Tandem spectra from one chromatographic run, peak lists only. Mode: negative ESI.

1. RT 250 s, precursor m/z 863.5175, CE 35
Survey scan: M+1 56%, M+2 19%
158.975 (999) 100.933 (806) 115.920 (464)

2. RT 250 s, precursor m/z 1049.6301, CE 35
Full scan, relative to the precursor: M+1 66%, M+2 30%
1003.623 (999) 697.333 (42)

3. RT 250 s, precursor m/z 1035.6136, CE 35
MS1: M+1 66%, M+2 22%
989.607 (999) 657.435 (62) 822.513 (49) 365.160 (48) 554.238 (47) 528.378 (42) 697.333 (40)

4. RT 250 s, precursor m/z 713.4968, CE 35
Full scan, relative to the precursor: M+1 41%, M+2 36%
677.525 (999) 713.502 (635) 452.387 (382) 434.376 (327) 482.399 (110) 411.261 (70) 168.115 (68) 130.087 (60) 186.125 (47) 351.302 (42)

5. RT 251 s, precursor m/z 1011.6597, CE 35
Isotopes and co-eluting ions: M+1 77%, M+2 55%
931.656 (999) 887.630 (794) 975.681 (522) 495.243 (486) 1011.659 (141) 368.192 (108) 451.226 (95) 869.613 (84) 631.605 (76) 365.000 (68) 202.796 (61) 131.088 (47) 109.879 (46) 102.034 (44)

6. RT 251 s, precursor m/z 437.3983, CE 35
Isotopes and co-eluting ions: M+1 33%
437.398 (999) 197.154 (239) 227.201 (124) 164.927 (121) 71.013 (116) 225.185 (109) 171.138 (109) 199.169 (96) 186.232 (88) 191.792 (85) 180.217 (81) 325.085 (81) 77.040 (79) 391.705 (78) 131.072 (72) 257.226 (72)

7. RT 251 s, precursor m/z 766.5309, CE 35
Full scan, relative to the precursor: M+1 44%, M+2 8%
766.531 (999) 703.535 (406) 730.558 (146) 409.500 (108) 605.825 (101) 699.002 (99) 621.710 (99) 457.196 (98) 427.219 (95) 181.189 (77) 128.119 (74) 150.833 (73) 92.928 (56) 98.933 (54) 98.869 (44)

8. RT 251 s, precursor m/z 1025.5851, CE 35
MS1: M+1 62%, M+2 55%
989.607 (999) 1025.582 (83) 822.514 (80) 554.238 (65) 528.381 (46) 365.159 (44)

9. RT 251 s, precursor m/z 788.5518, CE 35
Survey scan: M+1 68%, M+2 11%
703.535 (999) 478.399 (279) 460.388 (249) 508.410 (189) 168.113 (77) 411.259 (75) 130.086 (43)

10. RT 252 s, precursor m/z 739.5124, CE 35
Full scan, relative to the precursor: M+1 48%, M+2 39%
703.535 (999) 739.511 (624) 478.399 (397) 460.388 (384) 508.409 (116) 693.542 (105) 168.113 (59) 411.259 (56) 130.086 (55) 186.124 (50)

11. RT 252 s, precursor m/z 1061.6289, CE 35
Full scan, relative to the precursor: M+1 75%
1015.623 (999) 683.453 (66) 697.331 (48) 554.392 (45) 365.160 (42)

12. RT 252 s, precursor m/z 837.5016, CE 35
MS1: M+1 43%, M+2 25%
100.933 (999) 158.974 (992) 115.920 (609) 737.125 (419) 752.892 (390) 515.726 (387) 472.368 (385) 426.403 (358) 406.013 (333) 583.560 (324) 165.969 (287) 141.836 (266) 120.023 (238) 113.975 (202) 108.879 (190)

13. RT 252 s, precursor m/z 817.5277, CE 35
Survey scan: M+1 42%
112.985 (999) 703.536 (187) 325.037 (123) 648.218 (116) 487.949 (101) 430.900 (97) 375.413 (95) 548.658 (93) 366.168 (92) 307.682 (87) 414.099 (85) 399.706 (83) 178.972 (73) 143.125 (72) 112.153 (63) 93.044 (48)

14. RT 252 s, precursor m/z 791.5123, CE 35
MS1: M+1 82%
112.985 (999) 350.049 (776) 268.235 (754) 735.502 (746) 253.018 (743) 188.113 (722) 324.893 (692) 340.354 (645) 263.126 (642) 218.870 (619) 147.830 (559) 128.984 (525) 90.968 (371) 89.994 (330)

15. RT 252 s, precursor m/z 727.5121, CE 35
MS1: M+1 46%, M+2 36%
691.541 (999) 727.518 (666) 452.387 (458) 434.376 (435) 482.398 (128) 130.088 (102) 425.279 (91) 168.114 (77) 186.125 (63) 351.303 (54) 282.281 (50)

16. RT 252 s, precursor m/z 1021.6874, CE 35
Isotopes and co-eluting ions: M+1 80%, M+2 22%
931.657 (999) 887.631 (916) 495.243 (665) 975.683 (367) 496.250 (196) 451.229 (165) 869.613 (98) 468.256 (95) 482.410 (91) 368.191 (82) 438.495 (71) 256.186 (65) 298.194 (59) 195.234 (56)

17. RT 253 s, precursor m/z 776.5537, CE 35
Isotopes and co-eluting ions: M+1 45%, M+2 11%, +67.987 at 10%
691.535 (999) 434.373 (454) 452.384 (406) 482.394 (244) 730.554 (244) 130.087 (105) 425.275 (73) 186.124 (70) 168.114 (69) 487.407 (65) 351.301 (55) 312.262 (54) 372.360 (52) 174.943 (50) 421.265 (50) 562.602 (49) 189.058 (49) 272.748 (48)

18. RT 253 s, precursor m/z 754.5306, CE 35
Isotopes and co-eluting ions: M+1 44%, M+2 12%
754.530 (999) 691.536 (401) 718.553 (182) 452.385 (175) 439.472 (111) 173.007 (96) 116.893 (82) 124.892 (73) 119.101 (64) 92.927 (56) 89.009 (50) 85.112 (49)

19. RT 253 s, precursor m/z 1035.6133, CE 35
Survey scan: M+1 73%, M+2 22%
990.611 (999) 823.519 (47)

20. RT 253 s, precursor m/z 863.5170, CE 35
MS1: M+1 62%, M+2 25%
158.975 (999) 100.933 (757) 115.920 (460) 266.709 (64) 708.428 (52) 208.232 (49) 370.073 (47) 198.008 (46) 173.100 (45) 215.088 (44) 122.009 (40)

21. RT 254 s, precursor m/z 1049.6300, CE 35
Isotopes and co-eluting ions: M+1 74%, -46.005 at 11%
1003.624 (999) 554.238 (59) 671.451 (50)

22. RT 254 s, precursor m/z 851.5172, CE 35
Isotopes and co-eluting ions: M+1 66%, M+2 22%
158.975 (999) 100.933 (719) 115.920 (510)

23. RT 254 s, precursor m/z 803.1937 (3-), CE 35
805.527 (999) 173.403 (832) 691.536 (632) 165.040 (628) 223.027 (590) 239.058 (311) 627.520 (291) 173.413 (213) 759.614 (180) 225.023 (142) 452.384 (110) 1640.385 (87) 1128.227 (85) 1249.640 (80) 485.933 (80) 167.037 (78) 224.028 (74) 326.364 (69) 632.006 (69) 377.157 (63) 226.141 (60) 182.894 (59)

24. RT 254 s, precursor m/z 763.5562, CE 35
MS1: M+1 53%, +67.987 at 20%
720.562 (999) 730.553 (769) 565.156 (469) 720.378 (454) 387.477 (429) 466.154 (390) 502.429 (385) 221.153 (382) 177.824 (364) 157.887 (324)

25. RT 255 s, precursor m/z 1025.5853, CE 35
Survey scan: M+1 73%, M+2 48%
989.607 (999) 1025.582 (107) 657.435 (101) 822.511 (78) 697.339 (66) 554.240 (45) 860.546 (44)

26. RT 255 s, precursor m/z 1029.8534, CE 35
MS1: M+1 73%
991.616 (999) 691.534 (757) 390.442 (308) 646.562 (294) 647.392 (289) 268.279 (247) 140.135 (223) 134.108 (189) 137.135 (183) 118.140 (166) 105.954 (153)

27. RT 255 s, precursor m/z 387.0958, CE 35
191.173 (999) 260.143 (987) 280.346 (966) 206.226 (926) 248.194 (907)

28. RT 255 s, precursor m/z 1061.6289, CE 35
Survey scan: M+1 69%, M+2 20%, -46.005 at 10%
1015.623 (999) 554.396 (49) 554.239 (49) 365.160 (46) 848.533 (46) 683.451 (43) 697.333 (42)

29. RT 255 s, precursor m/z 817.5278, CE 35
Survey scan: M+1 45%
112.985 (999) 296.856 (190) 703.531 (158) 252.824 (150) 495.318 (149) 232.253 (135) 214.182 (132) 154.175 (115) 98.920 (95) 103.987 (90)

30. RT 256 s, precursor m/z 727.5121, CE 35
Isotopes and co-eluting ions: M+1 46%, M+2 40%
691.541 (999) 727.518 (687) 452.387 (394) 434.376 (384) 482.398 (143) 130.088 (94) 168.115 (64) 425.278 (63) 186.125 (62) 282.281 (45)

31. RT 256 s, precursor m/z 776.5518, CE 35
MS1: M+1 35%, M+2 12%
691.535 (999) 434.373 (315) 452.383 (296) 482.394 (211) 730.554 (84) 168.113 (77) 130.086 (54) 425.275 (45)

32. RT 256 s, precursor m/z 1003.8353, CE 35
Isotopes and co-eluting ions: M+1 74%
691.535 (999) 434.374 (465) 452.384 (373) 482.394 (200) 744.497 (145) 316.036 (106) 983.230 (102) 1000.486 (101) 566.375 (97) 281.884 (90) 168.113 (83) 260.795 (82) 255.819 (82) 142.984 (78) 118.138 (59) 100.133 (49) 99.932 (49)

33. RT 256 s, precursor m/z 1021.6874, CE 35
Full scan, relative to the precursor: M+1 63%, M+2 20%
931.656 (999) 887.630 (792) 975.683 (318) 495.243 (241) 869.616 (95) 496.250 (88) 368.192 (68) 226.082 (56) 414.779 (54) 364.222 (52) 242.876 (50) 211.118 (47) 194.947 (43) 112.121 (42) 124.027 (40)

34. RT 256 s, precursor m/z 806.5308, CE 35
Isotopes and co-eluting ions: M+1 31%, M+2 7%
112.985 (999) 692.537 (181) 806.533 (103) 165.040 (94) 271.752 (62) 239.059 (56) 739.220 (56) 274.290 (54) 616.456 (51) 251.032 (49) 145.140 (46) 159.863 (40)

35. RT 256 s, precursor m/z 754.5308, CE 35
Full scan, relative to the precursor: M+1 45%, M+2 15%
717.551 (999) 460.388 (506) 478.399 (423) 719.556 (400) 130.086 (159) 692.538 (155) 508.409 (131) 168.113 (108) 186.123 (104) 425.273 (72) 462.395 (64) 479.402 (63) 461.391 (60) 377.315 (56) 480.404 (53) 453.387 (51) 199.180 (47) 308.295 (41)

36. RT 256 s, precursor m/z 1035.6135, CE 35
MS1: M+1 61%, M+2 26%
990.610 (999) 823.514 (48)

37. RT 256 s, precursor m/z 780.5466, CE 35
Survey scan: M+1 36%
780.546 (999) 717.551 (522) 478.401 (126) 710.743 (115) 505.884 (115) 567.338 (114) 390.020 (113) 590.433 (108) 508.925 (103) 305.299 (100) 134.142 (83) 109.855 (71) 97.992 (61) 89.123 (51)

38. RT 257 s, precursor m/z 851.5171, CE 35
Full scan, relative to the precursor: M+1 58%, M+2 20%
158.975 (999) 100.933 (627) 115.920 (509)

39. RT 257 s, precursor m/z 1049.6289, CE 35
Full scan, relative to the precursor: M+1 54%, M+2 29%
1003.625 (999) 842.156 (75) 879.114 (67) 868.121 (67) 556.363 (66) 574.699 (63) 226.098 (60) 223.858 (58) 226.127 (52) 168.000 (49)

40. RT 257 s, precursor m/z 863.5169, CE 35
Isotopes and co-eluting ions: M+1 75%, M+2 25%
158.975 (999) 100.933 (803) 115.920 (502) 569.480 (195) 144.923 (179) 849.848 (168) 243.145 (157) 317.366 (155) 677.857 (151) 320.239 (150) 232.756 (145) 299.351 (144) 194.164 (131) 162.953 (123) 159.927 (113) 95.904 (98) 96.919 (86)

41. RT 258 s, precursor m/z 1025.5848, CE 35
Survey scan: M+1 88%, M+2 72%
989.608 (999) 424.446 (169) 967.788 (131) 554.240 (118) 312.208 (118) 293.352 (114) 397.034 (114) 217.146 (113) 331.782 (110) 329.999 (109) 301.133 (107) 293.846 (100) 158.952 (91)

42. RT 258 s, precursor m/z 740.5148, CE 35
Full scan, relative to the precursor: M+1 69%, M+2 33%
694.544 (999) 704.539 (596) 740.517 (264) 435.377 (124) 479.403 (118) 454.389 (115) 461.394 (97) 436.380 (94) 693.543 (72) 478.398 (63) 452.381 (62) 437.384 (61) 453.388 (60) 692.538 (55) 439.353 (47) 704.473 (41)

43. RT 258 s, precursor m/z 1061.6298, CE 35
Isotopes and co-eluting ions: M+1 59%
1015.625 (999) 848.533 (92) 928.617 (83) 622.973 (77) 409.852 (71) 325.891 (70) 407.444 (70) 409.824 (70) 515.291 (69) 333.795 (64) 236.067 (62) 182.971 (57) 146.138 (51) 126.046 (46)

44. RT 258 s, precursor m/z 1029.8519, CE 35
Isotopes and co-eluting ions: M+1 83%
717.548 (999) 448.204 (588) 820.897 (575) 418.911 (572) 547.405 (545) 841.621 (523) 242.952 (511) 313.200 (510) 217.159 (491) 219.909 (474) 309.113 (452) 402.319 (445) 281.285 (426) 252.189 (424) 128.953 (339) 112.050 (325)

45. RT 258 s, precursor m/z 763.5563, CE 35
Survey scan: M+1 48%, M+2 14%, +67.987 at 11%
718.554 (999) 461.392 (225) 479.402 (223) 509.413 (122) 478.399 (121) 460.389 (107) 508.410 (54) 130.086 (54) 168.113 (45)

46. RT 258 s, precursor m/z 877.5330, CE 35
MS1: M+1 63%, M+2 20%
158.975 (999) 100.933 (777) 115.920 (380)

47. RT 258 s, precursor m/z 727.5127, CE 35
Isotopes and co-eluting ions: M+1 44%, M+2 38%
691.541 (999) 727.518 (682) 452.387 (453) 434.376 (389) 482.398 (153) 130.088 (93) 425.278 (77) 168.115 (64) 186.125 (62) 351.303 (55)

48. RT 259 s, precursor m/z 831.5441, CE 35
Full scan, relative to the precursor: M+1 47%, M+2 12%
112.985 (999) 717.551 (166) 139.006 (159) 478.400 (54) 831.541 (52) 460.387 (47)

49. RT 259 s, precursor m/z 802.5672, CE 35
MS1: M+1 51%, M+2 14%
717.551 (999) 460.389 (414) 478.399 (387) 508.409 (179) 168.113 (86) 425.274 (76) 130.086 (76) 377.315 (58) 186.124 (52)

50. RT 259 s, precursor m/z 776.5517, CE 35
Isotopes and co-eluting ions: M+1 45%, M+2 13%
691.535 (999) 434.373 (422) 452.384 (411) 482.394 (218) 730.555 (99) 168.113 (64) 130.086 (60) 351.300 (52)

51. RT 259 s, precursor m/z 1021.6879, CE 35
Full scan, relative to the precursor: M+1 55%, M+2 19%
931.656 (999) 887.630 (954) 495.243 (547) 975.681 (417) 869.623 (159) 496.250 (129) 368.190 (126) 451.231 (125) 913.636 (93) 1019.618 (76) 650.516 (76) 341.815 (76) 696.286 (72) 251.830 (68) 574.997 (68) 346.803 (67) 407.899 (67) 293.163 (65) 275.933 (61) 140.152 (53) 151.087 (51) 145.913 (51)

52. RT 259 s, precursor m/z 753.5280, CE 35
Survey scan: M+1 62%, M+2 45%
717.550 (999) 753.527 (669) 478.399 (425) 460.388 (425) 508.409 (161) 168.113 (90) 130.086 (80) 425.274 (73) 186.123 (58) 377.315 (54) 308.294 (41)

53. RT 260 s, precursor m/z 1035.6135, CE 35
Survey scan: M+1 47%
990.611 (999) 934.514 (94) 639.791 (91) 771.456 (90) 384.834 (80) 147.161 (66) 146.079 (64) 121.150 (60) 118.927 (59) 126.107 (55)

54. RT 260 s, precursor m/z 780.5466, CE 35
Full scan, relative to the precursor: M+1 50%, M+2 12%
780.546 (999) 717.551 (561) 460.390 (266) 478.399 (165) 625.380 (66) 300.195 (59) 263.960 (57) 227.072 (56) 180.073 (56) 186.953 (53) 100.031 (33)

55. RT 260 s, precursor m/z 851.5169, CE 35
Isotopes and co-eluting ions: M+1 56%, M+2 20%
158.975 (999) 100.933 (657) 115.920 (606)

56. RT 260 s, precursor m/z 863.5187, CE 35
100.933 (999) 158.975 (673) 115.920 (481) 144.923 (350) 436.764 (235) 339.313 (228) 856.821 (227) 516.926 (223) 487.954 (198) 439.830 (198) 232.120 (187) 266.872 (178) 194.082 (168) 110.137 (132) 125.152 (129)

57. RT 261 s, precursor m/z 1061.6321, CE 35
1015.627 (999) 257.237 (81) 246.295 (77) 210.132 (73) 218.799 (69) 124.930 (56) 135.901 (53)

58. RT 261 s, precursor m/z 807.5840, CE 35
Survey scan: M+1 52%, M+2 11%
717.551 (999) 460.389 (284) 478.399 (241) 508.410 (120) 425.274 (69) 761.418 (66) 312.265 (62) 112.985 (55) 447.396 (47) 302.326 (46) 168.114 (42) 130.086 (42) 184.800 (40)

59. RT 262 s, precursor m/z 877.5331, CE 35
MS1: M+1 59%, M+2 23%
158.975 (999) 100.933 (757) 115.920 (453)

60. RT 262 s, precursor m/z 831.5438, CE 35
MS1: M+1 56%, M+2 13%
112.985 (999) 717.551 (171)

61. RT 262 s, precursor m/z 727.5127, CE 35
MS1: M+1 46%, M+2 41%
691.541 (999) 727.517 (670) 452.387 (475) 434.376 (376) 482.399 (150) 130.088 (88) 168.114 (72) 186.125 (66) 282.281 (64) 425.276 (45) 351.303 (44)

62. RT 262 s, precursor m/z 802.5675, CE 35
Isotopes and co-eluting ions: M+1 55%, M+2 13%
717.550 (999) 460.388 (418) 478.399 (378) 508.409 (170) 168.113 (76) 425.275 (70) 130.086 (61) 186.124 (59)

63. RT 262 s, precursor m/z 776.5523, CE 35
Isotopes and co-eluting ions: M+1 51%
691.536 (999) 730.555 (515) 434.373 (462) 452.384 (367) 482.394 (201) 487.406 (159) 168.114 (154) 486.408 (140) 130.086 (133) 453.304 (124) 535.432 (122) 320.711 (121) 619.607 (116) 351.302 (109) 256.191 (108) 392.352 (102) 393.364 (98) 186.124 (97) 163.208 (87) 109.929 (73)

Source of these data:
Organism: Homo sapiens
Mass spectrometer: Obitrap ID-X Tribrid
Sample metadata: clinical group: deceased body donor; decomposition stage: Skeletonised; method: HILIC, negative ESI, metabolomics; time: 834 days post-mortem; material: tibial bone
Dataset: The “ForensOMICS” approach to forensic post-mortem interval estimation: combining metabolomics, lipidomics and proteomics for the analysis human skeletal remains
